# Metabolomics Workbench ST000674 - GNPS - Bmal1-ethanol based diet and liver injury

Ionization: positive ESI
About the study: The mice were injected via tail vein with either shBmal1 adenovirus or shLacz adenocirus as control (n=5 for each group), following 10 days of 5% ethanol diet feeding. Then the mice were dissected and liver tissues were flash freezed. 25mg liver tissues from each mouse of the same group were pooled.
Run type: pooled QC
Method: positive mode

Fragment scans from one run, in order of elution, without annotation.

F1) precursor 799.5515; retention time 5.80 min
149.0218, 109
184.0728, 994
185.0772, 104
391.2841, 203
392.2895, 279
469.3643, 91
553.4031, 68
616.5002, 200
739.5739, 72
740.4956, 165
741.5485, 100
781.5667, 999
782.5096, 74
796.5380, 112

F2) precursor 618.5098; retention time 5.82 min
88.1126, 144
262.2291, 10
531.3987, 148
600.5051, 210
618.5108, 999

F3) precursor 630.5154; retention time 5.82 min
100.1101, 25
105.0031, 76
269.2441, 61
273.1863, 184
291.1973, 95
345.2108, 69
349.3482, 23
369.3528, 95
493.4914, 69
493.5187, 55
531.4066, 999
577.5129, 59
613.5305, 295
613.5461, 61

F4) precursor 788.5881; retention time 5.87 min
184.0720, 211
502.3408, 14
577.5150, 11
603.4949, 13
603.5405, 36
647.5016, 404
730.5352, 999
788.5984, 299

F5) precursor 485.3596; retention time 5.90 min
219.0583, 34
441.3762, 211
467.3501, 310
485.3610, 999

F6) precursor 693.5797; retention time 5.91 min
59.0629, 84
184.0742, 361
185.0768, 151
596.2401, 60
693.5791, 999

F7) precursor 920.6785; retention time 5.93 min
184.0739, 78
520.5020, 131
520.5214, 131
538.5138, 399
619.4691, 999
725.5405, 463
781.5399, 160
862.6506, 505

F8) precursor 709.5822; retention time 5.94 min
88.1107, 5
184.0745, 9
185.0743, 10
280.2566, 9
496.4963, 42
502.4863, 37
520.4868, 7
520.5204, 14
526.5176, 146
526.5612, 7
650.5082, 323
650.5922, 11
707.2988, 8
709.5828, 999

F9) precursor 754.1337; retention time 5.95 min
184.0727, 999
543.4893, 236
667.4788, 324
703.5710, 628
703.6002, 230
704.5768, 475
705.5884, 470
725.5416, 484
725.5765, 337
726.5554, 670
726.5761, 360
727.5632, 388
744.4628, 184
745.4555, 184

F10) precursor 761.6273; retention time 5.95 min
184.0731, 249
703.5737, 999

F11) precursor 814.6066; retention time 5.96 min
184.0724, 167
628.5344, 19
629.5477, 32
631.4676, 24
755.4649, 40
756.5543, 999
780.5466, 10
796.6190, 83
814.6057, 294

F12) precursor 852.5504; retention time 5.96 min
184.0718, 50
652.5377, 12
669.4919, 131
792.5736, 8
793.4666, 167
794.5635, 44
834.5570, 18
834.6046, 152
834.6458, 6
835.3555, 6
852.5485, 999

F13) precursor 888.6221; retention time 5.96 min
184.0723, 85
264.2700, 19
341.2895, 11
546.5293, 45
757.5346, 39
803.5309, 150
830.5687, 999
870.6302, 323
888.6306, 508

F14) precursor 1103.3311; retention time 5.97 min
542.5080, 105
666.4766, 481
725.5646, 999
726.5703, 81
778.5252, 463
865.5476, 44

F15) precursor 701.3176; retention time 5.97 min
124.9993, 41
184.0736, 999

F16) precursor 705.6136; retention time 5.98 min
86.0982, 16
125.0007, 34
184.0738, 999
185.0768, 403
186.0781, 175
687.5699, 57
703.3229, 19

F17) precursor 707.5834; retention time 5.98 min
127.0086, 6
184.0732, 188
185.0762, 102
186.0777, 120
187.0807, 34
188.0827, 9
689.5798, 10
707.5872, 999

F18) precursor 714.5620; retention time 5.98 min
184.0747, 337
264.2706, 14
520.5007, 28
542.4913, 265
543.4826, 19
573.4869, 494
666.4761, 375
667.4843, 24
685.0246, 32
686.5536, 12
697.4731, 12
701.3290, 12
703.5743, 999
704.5748, 53

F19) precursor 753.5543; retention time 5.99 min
184.0744, 265
542.4892, 67
570.4667, 25
619.4501, 45
620.4672, 30
666.4853, 75
667.4915, 42
703.5709, 159
704.5753, 148
725.5484, 228
726.5600, 143
743.4607, 19
744.4514, 28
753.5582, 999

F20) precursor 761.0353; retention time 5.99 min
184.0745, 361
185.0764, 34
186.0743, 47
280.2615, 12
444.2212, 30
478.3186, 50
524.3096, 73
597.4705, 9
597.4850, 26
632.9232, 9
682.4225, 37
703.5482, 97
703.5794, 721
761.0416, 999

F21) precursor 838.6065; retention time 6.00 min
184.0734, 133
653.5491, 13
780.5521, 999
820.6182, 46
838.6089, 273

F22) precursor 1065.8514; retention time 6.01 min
184.0738, 188
542.4614, 15
542.4858, 82
666.4845, 145
667.4830, 21
703.5740, 999
704.5596, 47
704.5791, 54
704.6194, 22
717.5806, 11
725.5562, 809
726.5626, 76
781.5633, 35
1065.8423, 475

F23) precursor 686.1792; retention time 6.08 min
207.0321, 55
223.0625, 145
266.9980, 72
281.0510, 301
297.0838, 76
341.0178, 62
355.0685, 614
371.1006, 409
373.0826, 43
429.0876, 153
447.0993, 23
489.0576, 17
669.1791, 44
686.1816, 999

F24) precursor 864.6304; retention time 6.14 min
184.0734, 114
522.5242, 16
540.5330, 26
804.5230, 10
806.5685, 999
846.6332, 53
864.6248, 297

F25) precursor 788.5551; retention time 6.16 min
184.0729, 441
185.0777, 58
478.3297, 22
500.3192, 25
502.3234, 32
599.5067, 87
603.5190, 28
603.5357, 76
605.5115, 82
647.5052, 140
729.4847, 43
729.5944, 83
730.5892, 999
782.5615, 55

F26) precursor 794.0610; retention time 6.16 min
184.0730, 825
502.3334, 88
599.5072, 77
621.4882, 161
622.4763, 88
622.4951, 73
706.5400, 112
745.4775, 172
746.4971, 86
781.5635, 70
782.5672, 986
783.5674, 999
784.5850, 81
794.0549, 273

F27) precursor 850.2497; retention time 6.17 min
267.0013, 43
281.0519, 114
297.0829, 43
341.0199, 97
355.0680, 466
371.1023, 323
429.0853, 177
445.1176, 175
503.1094, 58
519.1320, 39
577.1271, 37
799.1946, 58
815.2122, 232
850.2504, 999

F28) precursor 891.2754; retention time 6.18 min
59.0633, 120
184.0730, 86
416.3588, 10
789.5323, 55
804.5646, 14
832.5561, 241
832.5792, 49
833.5295, 14
833.5821, 679
833.6157, 70
860.0446, 43
869.0314, 57
873.6602, 72
891.2743, 999

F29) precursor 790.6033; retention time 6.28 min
184.0737, 406
579.5406, 17
605.5504, 23
649.5157, 91
732.5513, 999
756.5574, 47
757.5576, 41
782.5704, 27

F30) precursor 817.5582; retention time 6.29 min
184.0732, 311
185.0762, 20
550.3295, 26
623.5004, 29
645.4838, 149
759.5619, 75
769.4772, 162
770.4859, 21
804.5563, 22
806.5645, 999
807.5701, 162
808.5711, 58
809.5816, 67
810.5869, 34

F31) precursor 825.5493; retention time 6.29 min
184.0726, 70
478.3224, 138
550.3075, 58
550.3341, 52
623.4984, 31
661.4148, 36
697.4014, 24
697.4254, 20
697.4369, 20
767.5776, 36
806.5681, 29
807.5449, 26
822.9142, 18
825.5460, 999

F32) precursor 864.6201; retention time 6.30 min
184.0734, 119
806.5684, 999
846.6402, 16
864.6204, 193

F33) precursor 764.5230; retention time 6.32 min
184.0736, 93
579.5335, 269
623.5015, 999
764.5311, 952

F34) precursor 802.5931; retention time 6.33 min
124.9987, 8
184.0727, 248
219.1739, 6
220.1791, 8
478.3335, 17
526.3184, 8
526.3404, 10
527.3317, 18
650.4087, 7
674.4080, 7
782.5675, 581
782.6246, 7
784.5801, 17
802.5878, 999

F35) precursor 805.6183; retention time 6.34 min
146.9826, 48
184.0733, 189
599.5057, 35
600.5033, 61
621.4844, 147
622.4868, 924
745.4749, 99
746.4763, 999
782.5670, 106
783.5677, 35

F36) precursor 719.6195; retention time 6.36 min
124.9991, 24
184.0732, 999
185.0762, 314
186.0773, 129
701.5825, 42

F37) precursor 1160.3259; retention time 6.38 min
184.0726, 112
621.4792, 53
721.4613, 53
721.4932, 80
758.5655, 785
759.5591, 59
759.5845, 35
780.5508, 999
781.5582, 108
782.5682, 326
783.5703, 54
804.5516, 639
805.5593, 82
1160.3317, 372

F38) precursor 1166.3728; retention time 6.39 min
184.0726, 91
758.5662, 999
759.5681, 168
782.5634, 558
783.5684, 103

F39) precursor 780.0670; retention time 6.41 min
146.9832, 25
184.0729, 521
185.0754, 64
575.5046, 52
597.4819, 215
721.4760, 323
758.5661, 736
759.5695, 999
760.5735, 486
761.5611, 20
778.0406, 16

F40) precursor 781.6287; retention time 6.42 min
146.9814, 115
184.0724, 756
575.5016, 61
576.5055, 186
597.4826, 166
598.4855, 854
621.4881, 71
721.4785, 166
722.4799, 999
745.4655, 55
758.5679, 415
759.5713, 52

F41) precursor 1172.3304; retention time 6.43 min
184.0763, 106
745.4703, 130
758.5662, 999
759.5629, 166
769.5004, 84
780.5206, 147
780.5615, 715
781.5583, 400
782.5514, 467
794.5513, 85
804.5490, 869
806.5436, 300
828.5311, 191
1172.3359, 757

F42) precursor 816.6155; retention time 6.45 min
184.0731, 165
675.5322, 11
758.5673, 999
808.5799, 20
816.6083, 252

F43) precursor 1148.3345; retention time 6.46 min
184.0734, 63
597.4878, 49
721.4825, 68
758.5624, 799
759.5748, 68
780.5492, 999
781.5535, 108
1036.7760, 14
1148.3392, 214

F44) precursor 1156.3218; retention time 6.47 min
184.0717, 32
478.3374, 23
502.3257, 25
758.5661, 235
759.5690, 364
760.5724, 268
761.5761, 104
762.6008, 11
777.5466, 53
796.5428, 14
1016.2023, 10
1028.1774, 15
1076.7852, 11
1156.3208, 999

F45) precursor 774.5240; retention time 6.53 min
184.0739, 999
359.2578, 121
361.2747, 584
387.2924, 290
388.2698, 236
414.2725, 714
416.2945, 241
416.3102, 133
633.5224, 911
746.5737, 601
747.5777, 99
758.5814, 140
764.5311, 141
764.5731, 362

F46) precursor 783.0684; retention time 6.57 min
86.0976, 14
124.9998, 30
184.0728, 999
185.0761, 47
623.5001, 13
721.4787, 12
747.4900, 14
758.5643, 83
759.5675, 61
780.5493, 83
781.5499, 79
783.0626, 31

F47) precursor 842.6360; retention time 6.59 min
184.0727, 136
784.5837, 999
842.6327, 235

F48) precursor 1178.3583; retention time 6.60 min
758.5848, 183
781.5453, 167
782.5505, 192
784.5662, 366
784.5944, 456
785.5659, 202
785.5958, 488
786.5854, 665
787.5878, 219
790.5739, 155
806.5618, 202
807.5721, 326
808.5917, 293
1178.3440, 999

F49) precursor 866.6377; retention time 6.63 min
184.0738, 125
808.5821, 999
848.6503, 34
866.6382, 243

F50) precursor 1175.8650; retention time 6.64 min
184.0730, 125
758.5665, 323
759.5730, 193
782.5581, 128
783.5691, 85
784.5817, 999
785.5836, 467
786.5826, 78
806.5514, 100
807.5665, 181
808.5753, 339
809.5759, 104
809.5996, 66
1175.8542, 301

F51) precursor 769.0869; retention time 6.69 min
184.0721, 999
185.0760, 180
186.0807, 50
570.5114, 96
623.5038, 82
627.5373, 163
628.5380, 47
694.5029, 102
731.6081, 305
747.4814, 78
753.5922, 515
760.5572, 39
766.1232, 52
769.0797, 173

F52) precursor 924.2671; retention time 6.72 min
223.0640, 31
266.9975, 33
281.0491, 84
297.0780, 26
341.0177, 113
355.0679, 208
371.1002, 259
415.0435, 19
429.0903, 226
445.1214, 148
503.1054, 61
808.5811, 15
889.2228, 133
924.2628, 999

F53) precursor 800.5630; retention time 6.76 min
184.0731, 268
186.0767, 18
385.2736, 33
416.2900, 20
742.5720, 999
772.5891, 21
773.5944, 20
782.5642, 14
784.5750, 33
785.5692, 21
786.5933, 16
794.5674, 46
797.5826, 16
798.5868, 26

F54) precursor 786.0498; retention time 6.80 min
124.9999, 35
184.0732, 999
185.0765, 151

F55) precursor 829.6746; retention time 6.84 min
184.0725, 284
185.0799, 15
465.3485, 45
478.3238, 23
627.5360, 11
646.4848, 42
742.5660, 473
770.4808, 38
770.5089, 12
770.5988, 28
771.5930, 225
784.5615, 9
811.6708, 9
829.6765, 999

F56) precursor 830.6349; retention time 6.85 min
184.0715, 192
625.5227, 18
647.4941, 71
734.5894, 12
743.5740, 82
771.4875, 117
772.5787, 999

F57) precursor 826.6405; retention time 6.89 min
184.0729, 187
186.0832, 10
369.3517, 19
627.5434, 13
766.5797, 28
767.5078, 22
768.5885, 999
795.5769, 10
808.5800, 40
808.6092, 20

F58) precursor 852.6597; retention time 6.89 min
184.0729, 136
794.6023, 999
834.6180, 18

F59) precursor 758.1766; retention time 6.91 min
125.0008, 25
184.0730, 999
185.0763, 32

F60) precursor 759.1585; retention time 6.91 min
86.0980, 17
124.9998, 30
184.0726, 999
185.0771, 97
496.3361, 17
734.5757, 52
756.5529, 30

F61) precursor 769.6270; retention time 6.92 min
124.9997, 24
184.0730, 999
185.0760, 162
628.5376, 82
760.5823, 642
761.5854, 646
762.5914, 30

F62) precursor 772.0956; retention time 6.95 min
184.0733, 999
185.0779, 89
504.3490, 35
577.5108, 49
578.5225, 34
599.4973, 97
600.5040, 59
723.4907, 138
724.4990, 122
760.5803, 935
761.5872, 917
762.5873, 32
763.5760, 26
766.5718, 27

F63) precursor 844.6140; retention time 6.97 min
184.0728, 217
757.6192, 12
760.6046, 10
761.5908, 139
786.5992, 721
832.5786, 11
834.5988, 31
835.5983, 26
836.5810, 8
837.5990, 15
844.6214, 999

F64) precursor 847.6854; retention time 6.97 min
184.0733, 122
760.5817, 999
789.6005, 12

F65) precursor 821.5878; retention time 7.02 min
184.0733, 999
185.0762, 119
649.5133, 97
773.5085, 88
810.5994, 587
811.5984, 78
812.6062, 31

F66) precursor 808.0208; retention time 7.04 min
124.9990, 26
184.0733, 640
184.0933, 23
185.0774, 73
504.3411, 23
603.5182, 25
625.5107, 174
748.4709, 28
749.5018, 171
749.5276, 95
762.5651, 29
786.5974, 879
787.5986, 999
788.6050, 245

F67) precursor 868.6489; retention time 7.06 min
184.0732, 122
810.5981, 999
868.6546, 210

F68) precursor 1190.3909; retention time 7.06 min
184.0734, 77
625.5096, 40
749.5065, 57
760.5684, 39
782.5577, 51
783.5663, 43
784.5854, 45
786.6003, 635
787.6085, 81
808.5801, 999
809.6020, 66
810.5964, 97
832.5803, 34
1190.3773, 363

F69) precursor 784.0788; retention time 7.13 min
125.0005, 25
184.0730, 999
185.0765, 57
759.5566, 13
759.5833, 19
760.5712, 28
761.5858, 11
762.6025, 13
765.6437, 28
780.5516, 22
781.5574, 30
782.5569, 11

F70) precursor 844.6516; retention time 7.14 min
184.0736, 123
786.5981, 999
844.6459, 196

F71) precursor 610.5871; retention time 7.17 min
59.0641, 54
283.2636, 95
311.2590, 44
311.2947, 18
312.2565, 62
313.2596, 40
314.2787, 22
337.2718, 45
338.2780, 74
339.2791, 53
369.3494, 60
575.4926, 999
593.5013, 60
610.5785, 812

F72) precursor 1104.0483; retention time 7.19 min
264.2693, 91
504.5065, 18
516.5160, 82
534.5229, 999
552.5341, 457
786.5831, 18
786.6129, 17
787.5875, 13
808.5825, 19
1104.0637, 324

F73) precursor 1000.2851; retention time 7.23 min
341.0190, 64
355.0686, 120
356.0696, 61
357.0728, 48
371.1023, 130
372.1009, 82
373.0946, 39
429.0929, 101
431.0826, 70
445.1153, 78
446.1149, 57
447.1169, 81
965.2557, 94
1000.2820, 999

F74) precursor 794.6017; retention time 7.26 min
184.0732, 177
554.3624, 5
653.5499, 267
780.5510, 7
794.6000, 999

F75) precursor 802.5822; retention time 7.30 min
184.0727, 641
185.0749, 93
186.0779, 34
219.1763, 67
220.1759, 40
385.2752, 399
418.3096, 219
661.5513, 103
744.5894, 999
749.4655, 40
774.5953, 49
775.6102, 44
784.5599, 43
796.6140, 107

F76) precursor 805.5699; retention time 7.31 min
184.0738, 85
622.4916, 49
664.5658, 127
718.5649, 46
746.4916, 34
746.5471, 17
746.6089, 17
747.6014, 162
747.6302, 66
774.5395, 18
775.5974, 24
788.5698, 18
796.5700, 14
805.5778, 999

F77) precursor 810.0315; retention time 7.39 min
184.0730, 999
604.5330, 96
624.5757, 52
626.5207, 158
748.5640, 94
749.5229, 137
750.5052, 120
750.5334, 64
750.5746, 80
785.6459, 226
787.5933, 79
788.5989, 58
807.6121, 101
807.6444, 94

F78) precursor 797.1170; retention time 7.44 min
184.0727, 999
185.0761, 33
655.5652, 75
656.5659, 38
722.5433, 55
748.5613, 35
759.6353, 185
763.6014, 32
781.6137, 301
782.6205, 44
785.5825, 35
785.6459, 90
786.6003, 133
797.1053, 220

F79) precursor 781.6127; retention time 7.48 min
184.0733, 10
598.4872, 5
598.5517, 90
639.5685, 11
640.5739, 147
722.5430, 191
781.6133, 999

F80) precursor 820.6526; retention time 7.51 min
184.0733, 222
761.5330, 15
762.5989, 999

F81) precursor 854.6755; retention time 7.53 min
184.0732, 102
796.6184, 999
854.6728, 181

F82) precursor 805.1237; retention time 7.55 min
143.1538, 17
184.0723, 78
346.0038, 17
746.6086, 169
747.6039, 32
775.5928, 39
785.6458, 33
786.5778, 20
789.6208, 33
797.6188, 72
798.6076, 13
800.6031, 13
801.6219, 27
805.1142, 999

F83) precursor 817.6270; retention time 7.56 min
184.0725, 105
602.5856, 16
634.6121, 20
758.4885, 11
758.5090, 12
758.5275, 25
758.6028, 60
759.5731, 398
788.0850, 13
789.6288, 10
811.5876, 10
812.6127, 15
814.9822, 12
817.6385, 999

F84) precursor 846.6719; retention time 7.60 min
184.0731, 121
788.6132, 999

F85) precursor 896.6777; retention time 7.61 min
184.0733, 107
813.6326, 10
838.6288, 999
896.6761, 352

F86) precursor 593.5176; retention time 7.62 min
245.2179, 25
263.2251, 13
313.2782, 196
337.2726, 150
339.2801, 47
575.5021, 999
576.4695, 28
593.5122, 327

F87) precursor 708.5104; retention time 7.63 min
327.0657, 11
337.2687, 44
435.3112, 12
439.2070, 12
495.2625, 147
495.2783, 36
549.4860, 21
551.3247, 236
551.3493, 31
575.5110, 82
607.3853, 269
642.5255, 8
663.4512, 563
708.5089, 999

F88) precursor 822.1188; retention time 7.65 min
184.0722, 613
627.5500, 57
638.5816, 194
650.5933, 87
751.5125, 109
762.5554, 125
762.5848, 230
763.5982, 999
774.5657, 150
774.5880, 119
788.6301, 79
810.5950, 755
811.6176, 65
822.1202, 146

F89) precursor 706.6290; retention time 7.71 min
88.0752, 37
88.1138, 498
125.0000, 34
184.0751, 404
186.0791, 41
313.2778, 36
315.2896, 72
369.3570, 19
393.3010, 40
394.3051, 60
430.3743, 21
565.5369, 108
565.5627, 313
706.6339, 999

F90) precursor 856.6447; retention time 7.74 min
184.0733, 109
761.5028, 8
791.5538, 8
796.6302, 21
797.5168, 12
798.6274, 128
821.5880, 10
856.6411, 999

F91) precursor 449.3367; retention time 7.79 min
59.0638, 669
59.0889, 7
136.9309, 12
162.9462, 64
184.0748, 23
250.2543, 44
262.2480, 46
404.3069, 17
410.3095, 115
410.8006, 17
419.3101, 674
419.8094, 72
420.3064, 30
449.3387, 999
